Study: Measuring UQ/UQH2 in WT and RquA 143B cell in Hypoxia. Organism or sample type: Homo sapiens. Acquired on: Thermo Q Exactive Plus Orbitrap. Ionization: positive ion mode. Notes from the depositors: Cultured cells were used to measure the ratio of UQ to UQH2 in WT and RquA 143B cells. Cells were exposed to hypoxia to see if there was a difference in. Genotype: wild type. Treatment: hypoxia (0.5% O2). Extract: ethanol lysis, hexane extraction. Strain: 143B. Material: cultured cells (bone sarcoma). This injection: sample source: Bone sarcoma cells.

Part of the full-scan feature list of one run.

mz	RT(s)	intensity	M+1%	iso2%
867.667	105	3.4e4	-	-
905.591	105	5.3e4	-	-
760.813	105	7.7e4	62	-
829.687	105	4.2e4	-	-
728.560	105	6.5e4	-	-
630.623	106	1.4e5	-	-
601.523	106	6.2e4	-	-
648.461	106	3.4e4	-	-
724.513	106	5.5e4	-	-
863.640	106	5.7e4	-	-
604.527	106	6.8e4	-	-
829.699	106	4.3e4	-	-
866.675	106	6.8e4	-	-
843.666	107	6.5e4	-	-
888.569	107	4.0e4	-	-
909.550	107	3.8e4	-	-
653.552	107	6.8e4	-	-
848.649	107	6.1e4	-	-
905.593	107	6.0e4	91	-
842.680	107	1.3e5	-	-
860.626	107	4.9e4	-	-
846.638	107	3.8e4	-	-
635.544	107	3.6e4	-	-
828.661	107	5.6e4	-	-
826.657	107	5.5e4	-	-
760.957	107	4.8e4	-	-
889.573	107	3.7e4	-	-
700.569	107	3.5e4	-	-
848.669	107	6.6e4	-	-
738.550	107	5.2e4	-	-
856.578	107	4.4e4	-	-
827.691	107	5.8e4	-	-
888.554	107	5.0e4	-	-
850.690	107	7.1e4	-	-
863.638	108	6.0e4	-	-
888.564	108	4.1e4	-	-
786.486	108	5.3e4	-	-
604.538	108	5.2e4	-	-
826.656	108	5.0e4	-	-
746.325	108	4.8e4	-	-
885.548	108	3.4e4	-	-
850.670	108	6.4e4	-	-
664.443	109	7.9e4	-	-
876.560	109	6.9e4	47	-
856.570	109	3.8e4	-	-
902.548	109	4.0e4	-	-
724.515	109	5.3e4	-	-
858.524	109	4.6e4	-	-
772.072	110	3.3e4	-	-
605.539	110	7.0e4	-	-
664.458	110	5.2e4	-	-
827.699	110	5.1e4	-	-
993.847	110	3.5e4	-	-
849.663	110	3.3e4	-	-
861.514	110	4.2e4	-	-
630.622	110	8.9e4	-	-
804.566	110	3.9e4	-	-
989.819	111	8.3e4	70	39
760.813	111	8.1e4	-	-
804.579	111	4.1e4	-	-
694.572	111	6.7e4	-	-
863.641	111	5.0e4	-	-
846.515	111	4.7e4	-	-
679.507	111	3.5e4	-	-
791.622	111	4.6e4	-	-
830.558	111	3.7e4	-	-
861.498	111	4.8e4	-	-
647.456	111	7.8e4	-	-
892.678	111	3.5e4	-	-
616.636	111	6.6e4	-	-
791.640	111	5.3e4	-	-
731.583	111	9.3e4	-	-
849.647	111	3.8e4	-	-
843.657	112	6.7e4	-	-
888.549	112	5.1e4	-	-
761.820	112	4.4e4	-	-
866.679	112	5.2e4	-	-
724.528	112	4.3e4	-	-
846.529	112	4.1e4	-	-
751.647	112	3.5e4	-	-
828.664	112	6.1e4	-	-
876.551	112	4.7e4	-	-
740.548	112	8.4e4	-	-
604.541	112	4.9e4	-	-
738.550	112	4.9e4	-	-
888.558	112	4.5e4	-	-
610.592	113	9.0e4	-	-
664.445	113	8.7e4	-	-
630.631	113	7.5e4	-	-
826.655	113	5.4e4	-	-
850.683	113	7.3e4	-	-
694.568	113	6.0e4	-	-
852.498	113	4.1e4	-	-
802.639	113	1.5e5	-	-
858.592	113	4.5e4	-	-
804.562	113	5.9e4	-	-
605.552	113	4.6e4	-	-
780.055	114	5.6e4	-	-
630.624	114	5.0e4	-	-
863.508	114	4.1e4	-	-
